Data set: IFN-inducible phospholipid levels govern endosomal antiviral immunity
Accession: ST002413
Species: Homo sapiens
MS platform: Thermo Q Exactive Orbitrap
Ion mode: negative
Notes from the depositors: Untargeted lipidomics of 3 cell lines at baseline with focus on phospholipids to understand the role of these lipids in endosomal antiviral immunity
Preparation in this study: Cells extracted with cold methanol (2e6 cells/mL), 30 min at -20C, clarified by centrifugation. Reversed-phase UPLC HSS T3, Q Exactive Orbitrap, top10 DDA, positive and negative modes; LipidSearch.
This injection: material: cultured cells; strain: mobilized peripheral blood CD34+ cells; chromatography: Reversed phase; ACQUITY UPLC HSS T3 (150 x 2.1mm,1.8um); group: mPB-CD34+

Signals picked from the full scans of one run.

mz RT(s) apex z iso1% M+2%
651.342 577 4.4e3 - - -
814.561 577 4.4e3 - - -
469.268 578 1.5e4 - - -
869.692 578 8.3e3 - - -
269.177 578 6.8e3 - - -
239.129 578 6.3e3 - - -
284.992 578 4.8e3 - - -
787.536 579 1.3e4 - - -
303.234 579 8.0e3 - - -
871.666 579 7.8e3 - - -
573.378 579 7.2e3 - - -
240.925 579 5.8e3 - - -
344.981 579 5.4e3 - - -
842.631 579 5.2e3 - - -
313.240 579 4.5e3 - - -
509.149 580 1.2e4 - - -
854.676 580 1.2e4 - - -
837.551 580 7.4e3 - - -
397.150 580 7.3e3 - - -
914.614 580 5.2e3 - - -
410.249 580 5.0e3 - - -
474.340 580 4.1e3 - - -
220.955 581 6.8e3 - - -
872.643 581 6.7e3 - - -
186.158 581 6.0e3 - - -
776.549 581 5.9e3 - - -
808.516 581 5.3e3 - - -
596.135 581 6.2e3 - - -
160.935 581 5.0e3 - - -
207.139 582 4.9e3 - - -
158.082 582 4.6e3 - - -
163.087 583 5.6e3 - - -
243.197 583 5.3e3 - - -
339.328 583 4.6e3 - - -
579.216 584 1.6e4 - - -
522.325 584 7.8e3 - - -
353.202 584 6.4e3 - - -
517.217 584 6.0e3 - - -
152.035 584 5.7e3 - - -
673.483 584 5.2e3 - - -
684.428 584 4.9e3 - - -
524.095 584 6.3e3 - - -
353.217 584 6.2e3 - - -
325.313 584 5.9e3 - - -
342.200 584 5.3e3 - - -
204.925 584 4.8e3 - - -
419.241 584 4.5e3 - - -
466.262 585 1.2e4 - - -
778.573 585 1.2e4 - - -
270.976 585 9.3e3 - - -
296.224 585 5.0e3 - - -
836.632 586 6.4e3 - - -
236.097 586 6.0e3 - - -
189.861 586 5.7e3 - - -
593.162 586 5.0e3 - - -
235.135 586 4.9e3 - - -
1165.991 587 7.6e3 - - -
838.561 587 6.4e3 - - -
215.166 587 5.8e3 - - -
213.114 587 5.1e3 - - -
638.182 589 8.0e3 - - -
855.671 589 7.9e3 - - -
637.420 589 7.4e3 - - -
178.880 590 1.5e4 - - -
185.082 590 1.0e4 - - -
482.335 590 7.3e3 - - -
777.591 590 7.2e3 - - -
507.150 590 7.0e3 - - -
324.156 590 6.9e3 - - -
201.026 590 6.0e3 - - -
828.578 590 5.3e3 - - -
490.298 592 7.5e3 - - -
158.978 592 6.4e3 - - -
248.583 592 6.1e3 - - -
199.098 592 6.0e3 - - -
789.587 592 5.4e3 - - -
162.939 592 4.9e3 - - -
283.139 592 7.8e3 - - -
210.932 592 7.2e3 - - -
223.134 592 5.5e3 - - -
646.296 592 5.4e3 - - -
289.947 592 5.3e3 - - -
161.936 592 5.1e3 - - -
537.324 593 3.1e4 - - -
551.340 593 2.1e4 1 34 -
575.352 593 1.6e4 - - -
651.303 593 8.3e3 - - -
492.321 593 8.0e3 - - -
1379.996 594 1.4e4 - - -
553.179 594 7.5e3 - - -
180.879 594 7.0e3 - - -
383.318 594 5.4e3 - - -
238.949 594 5.4e3 - - -
195.139 594 4.4e3 - - -
803.567 595 6.4e3 - - -
295.265 596 1.9e4 - - -
293.250 596 5.2e3 - - -
475.324 597 2.5e4 1 33 -
559.357 597 1.8e4 1 51 -
535.345 597 1.6e4 - - -
